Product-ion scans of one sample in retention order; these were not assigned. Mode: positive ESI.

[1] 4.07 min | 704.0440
153.0907 [15]
261.0976 [16]
313.1927 [13]
432.7639 [12]
479.0443 [14]
491.8581 [12]
534.7197 [17]
575.1002 [14]
601.9996 [18]
638.9595 [15]
644.0049 [100]
645.0266 [34]
677.9977 [14]
695.9744 [11]

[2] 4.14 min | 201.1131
97.0057 [11]
131.0845 [14]
148.9759 [5]
171.0221 [26]
185.0350 [58]
186.0476 [100]

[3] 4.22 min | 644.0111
186.9776 [13]
209.8817 [15]
268.9193 [13]
330.9993 [16]
396.4825 [14]
415.9767 [14]
445.0901 [13]
521.8419 [15]
582.0123 [19]
601.5194 [12]
602.0259 [72]
603.0211 [18]
620.8570 [12]
644.0133 [100]

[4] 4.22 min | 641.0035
221.1512 [10]
248.9946 [6]
274.1003 [7]
308.9908 [10]
310.9781 [8]
339.0742 [6]
443.0279 [6]
518.0393 [7]
562.0129 [6]
583.0114 [8]
602.0246 [100]
603.0493 [11]
604.0526 [8]
641.0095 [18]

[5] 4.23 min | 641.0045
217.1093 [6]
300.9816 [7]
377.0686 [10]
393.9650 [6]
412.1757 [6]
417.9623 [7]
427.7603 [9]
454.7815 [7]
539.9914 [8]
540.0182 [7]
566.2086 [6]
582.0169 [7]
602.0192 [100]
603.0181 [13]

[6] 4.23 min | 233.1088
109.0013 [10]
125.0124 [8]
150.9727 [9]
151.0337 [100]
152.0378 [38]
155.0741 [9]
162.1004 [11]
184.0296 [10]
216.0179 [4]
233.1098 [21]

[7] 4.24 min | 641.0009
271.1129 [7]
277.1545 [6]
325.1211 [7]
430.9261 [6]
451.2124 [7]
518.0041 [6]
520.0015 [7]
562.0334 [7]
602.0232 [100]
603.0220 [11]
603.0620 [6]
637.9928 [9]
639.3563 [6]
640.9936 [23]

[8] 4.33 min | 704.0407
149.0237 [12]
234.9039 [9]
274.9542 [11]
285.0835 [11]
374.9542 [13]
456.7368 [13]
507.7742 [14]
542.7294 [10]
563.4886 [10]
573.0825 [11]
622.0182 [10]
644.0139 [100]
645.0164 [20]
659.9816 [9]

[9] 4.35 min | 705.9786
233.0792 [12]
236.0651 [13]
286.1064 [12]
406.4810 [15]
447.0049 [13]
449.9368 [14]
457.7516 [12]
534.5048 [14]
563.4971 [12]
572.8110 [12]
602.0237 [26]
636.7822 [11]
644.0091 [100]
705.9689 [21]

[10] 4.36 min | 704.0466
190.9597 [13]
191.8954 [12]
274.9532 [12]
309.1727 [14]
337.0999 [22]
372.0894 [20]
477.9947 [12]
489.0200 [15]
558.9175 [12]
582.0097 [18]
602.0154 [12]
602.0526 [13]
644.0126 [100]
645.0118 [39]

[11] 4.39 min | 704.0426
120.0727 [10]
123.0065 [12]
176.0633 [13]
178.1118 [9]
209.0703 [10]
240.1176 [9]
302.7546 [8]
322.9881 [8]
390.9634 [10]
444.0279 [8]
602.0212 [32]
622.9814 [8]
644.0170 [100]
644.9968 [9]

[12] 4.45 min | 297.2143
109.1055 [9]
118.9913 [7]
135.1055 [10]
150.1252 [11]
153.0934 [8]
163.0148 [9]
178.1184 [31]
179.1262 [13]
185.0932 [7]
193.0951 [8]
195.1499 [100]
196.1497 [31]
222.9404 [8]
251.9091 [8]

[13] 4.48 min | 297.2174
110.9727 [9]
145.0464 [11]
169.0132 [15]
178.1188 [32]
179.1253 [12]
195.1491 [100]
204.9299 [7]
214.9132 [7]
217.1180 [9]
243.0654 [8]
249.9895 [10]
257.2415 [14]
261.2026 [12]
278.0687 [6]

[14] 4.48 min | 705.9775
290.8871 [16]
296.8675 [14]
336.6750 [15]
364.7202 [20]
462.6941 [14]
463.8917 [13]
474.0668 [14]
534.0543 [21]
582.0149 [20]
601.9684 [21]
644.0092 [100]
645.0129 [20]
669.0179 [15]
705.9852 [42]

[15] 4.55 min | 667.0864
177.1122 [2]
331.9556 [1]
393.9663 [1]
457.9924 [1]
477.9895 [3]
540.0037 [11]
541.0060 [1]
558.0148 [3]
621.9238 [1]
622.0275 [100]
623.0315 [16]
624.0330 [2]

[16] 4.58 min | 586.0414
102.0682 [28]
124.0792 [31]
133.0855 [80]
161.1367 [24]
177.1158 [25]
223.1665 [20]
239.0840 [21]
269.0338 [23]
328.1598 [22]
495.2306 [21]
518.0900 [19]
527.0401 [22]
558.0112 [100]
586.0374 [26]

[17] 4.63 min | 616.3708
124.0769 [35]
127.0471 [34]
133.0863 [100]
139.0524 [33]
177.1064 [31]
221.1367 [38]
259.1169 [42]
279.1036 [34]
349.9421 [29]
468.8907 [31]
494.9679 [27]
514.9012 [29]
547.3347 [40]
613.3561 [34]

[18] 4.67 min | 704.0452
177.1063 [29]
204.0483 [10]
228.8087 [12]
233.1173 [11]
246.1478 [17]
370.8690 [12]
508.9779 [13]
600.8901 [14]
602.0225 [10]
603.0327 [15]
621.0275 [11]
622.0308 [13]
644.0217 [100]
695.7359 [14]

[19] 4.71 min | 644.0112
254.0060 [11]
265.9504 [11]
328.9993 [13]
330.9370 [15]
455.9918 [12]
456.9914 [15]
481.9804 [12]
542.0091 [19]
582.0075 [20]
602.0215 [100]
602.9812 [11]
638.9879 [12]
641.0259 [12]
644.0197 [90]

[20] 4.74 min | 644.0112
159.9418 [14]
185.0371 [18]
206.9699 [13]
209.1192 [15]
242.9909 [15]
437.0079 [13]
455.9843 [30]
476.9840 [24]
582.0099 [14]
602.0187 [100]
602.2432 [14]
603.0239 [45]
620.9680 [16]
644.0082 [78]

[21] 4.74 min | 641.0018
131.0355 [12]
179.0269 [11]
301.1712 [10]
352.8197 [10]
467.1855 [10]
480.0122 [10]
485.5733 [13]
539.9931 [10]
542.0173 [13]
582.0203 [14]
602.0268 [100]
603.1279 [12]
606.2430 [10]
631.4971 [12]

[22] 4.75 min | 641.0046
172.9742 [13]
188.0035 [13]
268.9254 [16]
278.9429 [16]
313.2416 [12]
331.9532 [17]
393.0053 [12]
395.9418 [15]
559.9779 [12]
563.9694 [12]
576.9911 [13]
602.0184 [100]
603.0471 [12]
641.0021 [23]

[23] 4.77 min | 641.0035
185.0325 [13]
460.7117 [10]
465.5082 [12]
540.0104 [11]
543.0753 [11]
566.0950 [11]
581.9175 [13]
597.7990 [11]
601.9655 [11]
602.0186 [100]
603.0175 [26]
607.1164 [12]
637.9629 [11]
640.9982 [11]

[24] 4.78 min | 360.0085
108.0869 [10]
133.0820 [9]
135.1136 [10]
150.1256 [8]
162.1250 [100]
163.1317 [8]
178.8864 [9]
191.1472 [7]
217.9340 [8]
222.1494 [17]
224.9960 [7]
257.1247 [9]
276.9568 [9]
283.1694 [8]

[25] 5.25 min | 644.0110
139.1101 [13]
210.1219 [14]
255.0058 [12]
288.9603 [15]
332.0026 [12]
369.0596 [12]
547.2303 [13]
561.9702 [13]
582.0240 [26]
583.0275 [28]
602.0167 [76]
603.0273 [16]
639.9719 [21]
644.0059 [100]

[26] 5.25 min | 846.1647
180.0832 [4]
194.8845 [5]
225.1441 [21]
225.1747 [4]
226.1486 [5]
238.9336 [4]
378.8627 [4]
536.2491 [4]
598.6652 [4]
622.0226 [6]
643.8398 [5]
644.0066 [100]
645.0076 [11]
646.0250 [6]

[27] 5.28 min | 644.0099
97.9726 [22]
183.1018 [14]
381.9121 [19]
387.1797 [13]
433.0272 [12]
486.9239 [16]
520.6467 [12]
549.1815 [12]
562.0062 [16]
562.9678 [13]
601.9756 [14]
602.0326 [62]
641.5134 [15]
644.0088 [100]

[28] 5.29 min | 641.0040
133.0842 [23]
168.9418 [17]
228.9120 [24]
311.2599 [28]
323.2710 [17]
404.2639 [18]
430.1965 [19]
455.0076 [24]
580.0838 [21]
582.0148 [37]
596.0797 [21]
602.0175 [100]
603.0320 [21]
622.0356 [41]

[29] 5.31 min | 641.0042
155.0098 [13]
242.1744 [14]
270.1814 [14]
311.2573 [12]
358.0972 [16]
361.8800 [14]
457.0771 [14]
472.1575 [15]
507.6979 [17]
535.0460 [11]
536.0078 [13]
602.0286 [100]
603.0214 [13]
641.0100 [33]

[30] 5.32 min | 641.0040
170.8984 [19]
232.9952 [30]
256.9436 [24]
300.9894 [30]
312.2576 [22]
361.1077 [23]
396.0753 [20]
529.0009 [24]
555.0364 [20]
591.0666 [27]
602.0114 [100]
603.0306 [21]
638.9614 [23]
641.0124 [42]

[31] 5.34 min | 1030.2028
240.8796 [11]
279.0469 [9]
361.1331 [10]
365.0795 [9]
409.1703 [100]
410.1756 [11]
468.2696 [9]
551.0181 [10]
552.6453 [9]
605.9473 [9]
657.0568 [7]
704.8252 [7]
720.9960 [9]
875.4874 [9]

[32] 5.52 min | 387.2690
148.1079 [5]
179.0005 [6]
199.8627 [5]
215.0706 [6]
246.8549 [5]
246.9016 [6]
248.0585 [5]
265.1659 [12]
288.1437 [4]
300.2296 [8]
323.1184 [5]
387.2704 [100]

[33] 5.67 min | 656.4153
97.1023 [18]
115.9615 [14]
184.0845 [19]
223.9123 [19]
252.2652 [100]
253.2677 [34]
298.2697 [38]
299.2652 [26]
337.1115 [37]
338.1009 [21]
342.2326 [20]
359.2558 [20]
462.1738 [15]
600.0657 [15]

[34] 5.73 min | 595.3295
245.1412 [8]
261.0797 [9]
295.2162 [9]
317.1418 [56]
318.1514 [11]
323.1447 [11]
335.1475 [100]
336.1543 [9]
337.1437 [9]
353.1626 [23]
483.2050 [9]
539.2705 [11]
540.2741 [8]
595.3358 [28]

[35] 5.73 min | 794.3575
119.0818 [10]
132.0866 [12]
155.0798 [11]
181.0972 [10]
292.1952 [11]
295.1619 [21]
327.1516 [10]
339.3518 [10]
463.0518 [11]
614.3013 [12]
674.3239 [15]
734.3547 [49]
735.3436 [24]
794.3649 [100]

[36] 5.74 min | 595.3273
115.0697 [12]
185.0130 [17]
316.0655 [14]
317.1429 [47]
318.1403 [19]
335.0931 [16]
335.1494 [100]
335.2289 [14]
336.1632 [14]
353.1601 [85]
365.1273 [12]
459.2735 [18]
469.2146 [13]
470.0824 [13]

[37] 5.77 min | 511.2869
171.1149 [10]
188.9113 [6]
195.1102 [9]
206.8606 [7]
209.1188 [8]
268.8177 [8]
375.8006 [6]
389.1902 [6]
415.2322 [6]
416.2491 [7]
435.0472 [7]
464.8162 [9]
509.3210 [13]
511.2856 [100]

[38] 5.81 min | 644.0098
115.0917 [17]
228.9644 [16]
292.7934 [21]
300.9859 [14]
306.1523 [22]
355.7710 [14]
371.9726 [15]
383.1353 [14]
471.5589 [14]
475.9725 [14]
497.0207 [15]
583.0130 [16]
602.0432 [19]
644.0118 [100]

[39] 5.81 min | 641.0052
125.0588 [23]
133.9635 [17]
178.9310 [17]
297.1424 [26]
301.1822 [17]
352.9186 [20]
355.1501 [17]
460.1512 [18]
518.0365 [21]
583.1023 [17]
587.6899 [22]
591.5349 [17]
602.0319 [100]
603.0495 [38]

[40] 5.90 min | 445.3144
111.0801 [10]
117.0690 [6]
156.0909 [7]
173.1261 [8]
177.0889 [8]
204.8823 [5]
223.0911 [8]
282.8552 [8]
337.0198 [5]
362.1881 [11]
363.1651 [7]
365.2735 [7]
440.0542 [6]
445.3087 [100]

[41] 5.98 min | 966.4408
213.1320 [10]
221.1362 [8]
281.1411 [8]
288.8184 [8]
352.2167 [8]
361.1234 [10]
379.1552 [8]
407.1664 [8]
464.2863 [13]
465.2714 [9]
762.9124 [8]
833.0024 [8]
906.4030 [10]
966.4265 [100]

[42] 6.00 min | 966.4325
119.0851 [16]
256.2016 [14]
344.2353 [23]
351.1133 [16]
351.3335 [19]
499.2416 [14]
532.8259 [13]
559.0226 [15]
637.0234 [16]
697.9586 [13]
726.3140 [12]
875.9490 [14]
906.4180 [20]
966.4410 [100]

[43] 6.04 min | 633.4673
115.0850 [14]
313.2180 [17]
315.2004 [12]
327.2568 [14]
331.2240 [14]
351.3027 [22]
370.2990 [12]
371.3100 [12]
387.3148 [14]
451.1980 [18]
539.4398 [15]
567.4360 [100]
568.4462 [55]
631.2724 [19]

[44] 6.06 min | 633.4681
188.9177 [14]
249.1733 [13]
268.1893 [19]
272.9756 [12]
312.2915 [11]
339.3144 [11]
351.2413 [12]
351.3000 [11]
357.2081 [13]
567.4401 [100]
568.4404 [37]
569.3076 [13]
569.4468 [19]
631.2738 [18]

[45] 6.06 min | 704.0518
355.3579 [9]
363.3447 [42]
364.3145 [13]
364.3384 [12]
381.8802 [8]
453.0744 [10]
484.2708 [8]
542.8634 [9]
563.5060 [16]
564.9576 [7]
611.1862 [8]
633.0139 [12]
644.0214 [100]
683.0112 [8]

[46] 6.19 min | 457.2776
103.9900 [14]
171.1196 [12]
176.0775 [15]
210.9446 [16]
238.8397 [7]
284.0808 [13]
286.1978 [28]
291.9520 [15]
298.7529 [9]
302.2032 [13]
369.1430 [9]
389.3395 [17]
409.1907 [10]
457.2727 [100]

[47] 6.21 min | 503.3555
118.9952 [6]
129.0096 [6]
208.1180 [4]
209.1573 [5]
210.9541 [6]
233.0690 [5]
248.9764 [5]
284.0732 [5]
298.1978 [5]
397.2241 [5]
404.2311 [5]
445.2583 [6]
459.2353 [5]
503.3528 [100]

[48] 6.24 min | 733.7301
142.9339 [3]
207.0780 [3]
294.2778 [4]
350.3367 [8]
365.1334 [44]
366.1389 [11]
367.1473 [3]
367.3680 [100]
368.3680 [20]
378.9734 [4]
389.3477 [11]
390.3408 [4]
392.9588 [4]
435.0117 [3]

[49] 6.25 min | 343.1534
104.9957 [1]
105.0310 [100]
106.0330 [2]
110.1059 [7]
129.0677 [3]
135.0435 [5]
163.0729 [44]
164.0775 [13]
239.2366 [3]
256.2792 [2]
341.3250 [2]
341.3578 [2]

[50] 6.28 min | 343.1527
105.0327 [100]
106.0291 [9]
123.0468 [5]
131.0447 [5]
163.0736 [77]
164.0776 [12]
227.8717 [2]
282.3008 [3]
306.0686 [4]
325.3285 [9]
341.3226 [2]
341.3570 [7]

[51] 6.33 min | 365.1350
95.0746 [6]
95.0872 [15]
97.0989 [10]
149.1343 [6]
182.1477 [8]
205.1844 [8]
243.0908 [6]
255.2171 [6]
265.2513 [17]
282.2828 [6]
294.2889 [6]
341.2603 [6]
350.3410 [54]
365.1378 [100]

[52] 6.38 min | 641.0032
118.0854 [23]
209.1876 [17]
227.1266 [14]
245.0468 [20]
297.0631 [15]
388.1058 [19]
455.9817 [13]
462.3006 [14]
495.0999 [20]
553.0043 [20]
581.2631 [20]
601.7985 [13]
602.0242 [100]
641.0117 [15]

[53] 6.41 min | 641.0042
121.0553 [37]
121.1004 [28]
162.0190 [32]
211.0418 [31]
219.1636 [27]
300.1621 [30]
327.1759 [46]
394.9754 [35]
448.3420 [38]
477.9829 [27]
562.0914 [35]
602.0213 [100]
603.0424 [27]
641.0098 [30]

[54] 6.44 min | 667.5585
115.0857 [6]
177.1590 [3]
351.2973 [4]
352.2968 [4]
415.9825 [3]
475.9952 [4]
540.0032 [13]
541.9966 [3]
622.0302 [100]
622.1031 [5]
623.0229 [10]
624.0209 [3]
625.0354 [3]
667.5558 [6]

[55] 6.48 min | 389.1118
149.0171 [19]
190.9996 [9]
207.0310 [17]
208.0303 [15]
223.0602 [7]
224.1225 [10]
225.0402 [100]
267.0006 [16]
281.0366 [10]
283.0329 [8]
283.0565 [12]
299.0620 [22]
299.1040 [10]
301.0618 [11]

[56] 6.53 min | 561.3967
224.1200 [10]
256.8506 [10]
273.1853 [11]
285.0518 [13]
289.2802 [11]
301.1213 [12]
341.1278 [10]
365.1935 [13]
386.2341 [12]
463.1663 [10]
488.7001 [14]
501.2296 [10]
519.0483 [12]
561.3979 [100]

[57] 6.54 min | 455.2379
132.9821 [10]
163.0586 [9]
184.8235 [9]
184.9723 [9]
221.9175 [9]
225.1308 [8]
228.0192 [10]
231.0859 [9]
248.1311 [8]
255.0953 [10]
309.1725 [9]
333.1997 [8]
396.2100 [8]
455.2363 [100]

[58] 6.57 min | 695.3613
115.0842 [3]
173.1804 [1]
256.1506 [2]
259.1479 [2]
287.1373 [1]
366.2592 [1]
381.3862 [3]
482.4054 [2]
497.3658 [1]
523.4702 [2]
620.6814 [2]
635.3329 [1]
692.3680 [2]
695.3587 [100]

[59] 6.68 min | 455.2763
155.0184 [9]
161.0888 [10]
169.0904 [10]
218.1547 [9]
228.0733 [16]
230.9150 [8]
253.0689 [11]
340.1643 [10]
357.1609 [9]
363.2174 [9]
368.1348 [9]
373.0706 [10]
415.1624 [12]
455.2769 [100]

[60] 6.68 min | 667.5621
115.0852 [15]
116.0681 [14]
233.1185 [4]
235.2036 [4]
267.1276 [4]
333.2906 [8]
351.2978 [20]
352.3046 [8]
369.3123 [12]
539.9944 [4]
622.0272 [100]
623.0367 [15]
624.0316 [4]
667.5711 [13]

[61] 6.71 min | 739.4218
173.0919 [8]
173.1093 [10]
246.1078 [7]
283.2627 [8]
384.2203 [8]
391.3920 [9]
472.2537 [9]
473.2979 [7]
490.9959 [9]
677.3276 [7]
695.9672 [11]
720.0589 [7]
737.5132 [12]
739.4308 [100]

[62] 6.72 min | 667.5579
115.0861 [31]
141.0629 [4]
237.2221 [4]
333.2873 [7]
351.2998 [14]
352.2829 [27]
369.3044 [9]
478.0625 [4]
486.3064 [4]
540.0038 [6]
621.9608 [5]
622.0267 [100]
623.0335 [20]
667.5613 [7]

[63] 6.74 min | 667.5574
115.0840 [16]
116.0665 [4]
116.0870 [5]
133.0954 [4]
159.0760 [10]
237.2218 [6]
351.2969 [14]
352.2819 [17]
369.3189 [7]
415.9771 [4]
540.0010 [9]
622.0280 [100]
623.0316 [15]
667.5664 [11]

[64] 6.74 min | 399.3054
113.9587 [7]
115.9584 [28]
151.0326 [9]
159.9727 [9]
185.9567 [8]
189.0906 [11]
190.1591 [7]
244.9146 [7]
251.1696 [13]
351.9822 [6]
356.3258 [11]
373.9636 [7]
375.9724 [10]
399.3038 [100]

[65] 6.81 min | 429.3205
144.0240 [9]
292.3064 [5]
299.1558 [9]
336.2234 [8]
371.8426 [4]
387.2846 [4]
429.3177 [100]

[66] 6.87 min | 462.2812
167.9906 [13]
178.0854 [16]
181.1169 [58]
182.1268 [27]
195.1203 [16]
208.1304 [46]
226.1475 [20]
290.1443 [16]
306.0055 [12]
350.1539 [31]
351.1563 [14]
402.2620 [40]
403.2581 [13]
462.2771 [100]

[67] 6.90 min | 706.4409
145.9954 [12]
164.0063 [14]
355.2769 [9]
356.2905 [6]
563.5070 [12]
583.4385 [23]
584.4332 [28]
585.4343 [7]
629.3832 [8]
647.3575 [7]
647.4179 [8]
688.4269 [24]
689.4279 [9]
706.4433 [100]

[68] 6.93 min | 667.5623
115.0846 [68]
116.0705 [20]
126.0286 [14]
219.2070 [12]
333.2970 [19]
351.2979 [58]
352.2912 [38]
369.3103 [32]
370.3079 [11]
387.3263 [13]
622.0319 [100]
623.0264 [15]
650.4590 [16]
667.5584 [21]

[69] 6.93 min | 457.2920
103.0511 [12]
131.0830 [12]
145.1003 [9]
181.1176 [10]
195.0201 [11]
203.1013 [9]
208.1280 [16]
213.0894 [8]
253.1574 [8]
359.3143 [9]
361.8795 [9]
417.1584 [10]
441.1790 [8]
457.2884 [100]

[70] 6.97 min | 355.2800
97.0483 [12]
99.0673 [13]
109.0719 [9]
113.0752 [9]
117.0703 [11]
143.9934 [7]
183.0980 [8]
207.0533 [9]
208.1652 [8]
231.0846 [7]
243.0687 [5]
315.1625 [5]
344.0952 [9]
355.2844 [100]

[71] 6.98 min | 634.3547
95.0786 [14]
155.1154 [17]
162.0982 [14]
198.1457 [17]
205.0771 [21]
242.1440 [25]
275.1439 [16]
278.1707 [50]
338.1906 [21]
399.2254 [16]
401.1802 [19]
462.2212 [19]
574.3318 [100]
634.3549 [86]

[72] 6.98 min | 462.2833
148.0754 [19]
181.1012 [14]
183.1348 [11]
184.8201 [11]
190.1214 [36]
209.1123 [17]
220.0998 [14]
290.1314 [37]
350.1549 [25]
402.2660 [63]
403.2726 [15]
459.2865 [14]
460.3013 [12]
462.2845 [100]

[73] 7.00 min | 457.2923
107.0842 [13]
134.1006 [8]
151.1439 [8]
183.0382 [6]
209.1149 [7]
226.1449 [5]
268.1505 [9]
283.1705 [10]
339.2962 [6]
345.3419 [8]
359.3677 [8]
380.2781 [5]
424.2997 [9]
457.2941 [100]

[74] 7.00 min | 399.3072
125.9898 [10]
135.0799 [10]
139.0741 [11]
173.0961 [8]
209.0866 [7]
210.9614 [7]
252.1571 [9]
285.1099 [8]
287.9449 [7]
298.1845 [8]
298.9644 [8]
366.3981 [8]
397.2395 [18]
399.3054 [100]

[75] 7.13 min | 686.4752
105.0659 [6]
142.0240 [75]
143.0267 [9]
163.1419 [8]
229.1979 [6]
248.0965 [7]
591.4144 [11]
650.4423 [17]
651.4544 [10]
666.4468 [10]
667.4457 [11]
668.4634 [100]
669.4656 [35]
670.4620 [6]

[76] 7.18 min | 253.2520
102.0881 [100]
150.0723 [69]
200.1964 [65]
228.2297 [85]
238.2631 [46]

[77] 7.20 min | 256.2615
109.0993 [12]
116.1032 [14]
130.9446 [9]
173.1319 [5]
181.0741 [4]
212.2168 [7]
254.1395 [6]
256.2615 [100]

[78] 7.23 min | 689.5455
111.0426 [16]
130.0593 [21]
137.0650 [19]
142.0235 [16]
211.1341 [36]
212.1387 [14]
239.2443 [12]
391.2979 [18]
435.1795 [14]
540.0117 [13]
575.4724 [26]
646.7307 [13]
687.4143 [13]
689.5453 [100]

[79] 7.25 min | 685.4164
101.0587 [17]
101.0950 [11]
111.0401 [29]
129.0526 [98]
141.0889 [14]
142.0237 [9]
211.1299 [100]
212.1331 [15]
229.1411 [85]
230.1442 [11]
329.2299 [17]
357.1931 [12]
439.2676 [19]
457.2746 [21]

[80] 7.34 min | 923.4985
155.0662 [3]
156.0685 [3]
196.0930 [3]
226.9606 [3]
256.8135 [3]
280.1650 [3]
327.2848 [3]
504.3525 [3]
518.2531 [3]
624.9814 [3]
644.0119 [5]
645.0418 [3]
864.8677 [3]
923.5047 [100]

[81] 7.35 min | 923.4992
194.9979 [8]
227.1695 [8]
258.1457 [10]
300.1607 [12]
326.1939 [10]
371.7324 [12]
385.9360 [8]
519.2839 [13]
643.9958 [10]
666.6473 [8]
804.4278 [8]
846.4301 [8]
921.9968 [15]
923.5114 [100]

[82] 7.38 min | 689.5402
137.0659 [100]
160.1313 [51]
164.0073 [58]
167.1443 [47]
237.2208 [41]
373.2792 [55]
377.3249 [58]
393.3153 [44]
459.3754 [44]
501.3360 [44]
549.4896 [86]
551.4953 [57]
575.4896 [92]
576.4890 [85]

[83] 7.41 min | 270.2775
97.0825 [11]
109.0985 [9]
116.1059 [12]
145.1363 [9]
151.1465 [11]
175.1429 [7]
226.2399 [4]
227.1203 [9]
255.1698 [4]
258.0136 [4]
270.2782 [100]

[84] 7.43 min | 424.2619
103.0460 [19]
105.0686 [100]
106.0599 [14]
106.0721 [13]
166.1600 [13]
196.0335 [11]
215.1763 [10]
223.1133 [18]
232.0999 [11]
251.1446 [95]
280.0948 [15]
301.1580 [24]
329.1853 [34]
422.3814 [11]

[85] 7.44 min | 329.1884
105.0676 [99]
106.0728 [13]
131.0902 [8]
181.1051 [8]
190.0771 [8]
191.0946 [8]
194.0705 [8]
195.0761 [8]
205.1004 [8]
219.1117 [9]
219.1666 [11]
251.1399 [100]
252.1440 [23]
268.2404 [10]

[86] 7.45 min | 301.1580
103.0496 [13]
105.0675 [52]
115.0529 [15]
117.0685 [27]
145.0622 [30]
165.0675 [10]
180.0923 [10]
181.0634 [8]
194.0726 [11]
195.0829 [12]
195.1185 [8]
208.0943 [10]
223.1089 [100]
224.1123 [26]

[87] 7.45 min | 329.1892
105.0687 [77]
109.0982 [8]
151.1494 [9]
171.0771 [6]
173.0974 [14]
179.0780 [6]
205.0948 [11]
251.0548 [9]
251.1420 [100]
252.1170 [8]
252.1424 [20]
288.0758 [7]
307.2072 [9]
327.1788 [6]

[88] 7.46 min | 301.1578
95.0867 [15]
105.0686 [45]
117.0676 [61]
118.9043 [21]
129.0662 [15]
133.9342 [20]
145.0629 [68]
146.0673 [19]
179.0883 [15]
181.1003 [20]
204.0989 [14]
205.0805 [18]
223.1121 [100]
301.1597 [40]

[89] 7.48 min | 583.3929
175.1360 [4]
267.1592 [4]
273.1707 [5]
313.1951 [7]
389.2472 [5]
474.0081 [4]
476.0061 [6]
487.3434 [4]
489.3696 [4]
530.2898 [4]
558.0223 [10]
563.3693 [6]
581.2825 [5]
583.3942 [100]

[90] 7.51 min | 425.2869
147.0908 [2]
177.1018 [2]
188.9821 [2]
207.1762 [2]
219.0045 [2]
223.1494 [2]
258.0444 [2]
269.2296 [2]
310.2441 [2]
311.1453 [2]
398.2256 [2]
402.2263 [2]
423.2724 [2]
425.2873 [100]

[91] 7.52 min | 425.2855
145.1306 [6]
155.0690 [7]
168.0373 [7]
179.0670 [4]
215.0329 [5]
234.0099 [5]
251.1421 [10]
311.1504 [5]
315.1179 [4]
331.1096 [4]
382.3123 [8]
423.2499 [4]
423.3853 [4]
425.2879 [100]

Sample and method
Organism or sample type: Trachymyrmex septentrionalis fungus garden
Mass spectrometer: maXis
Extract: DCM:MeOH 2:1
Material: fungus garden
Method: C18 UHPLC, maXis Q-TOF ESI
Title: 20180213 NSF FGA metadata MassIVE
MassIVE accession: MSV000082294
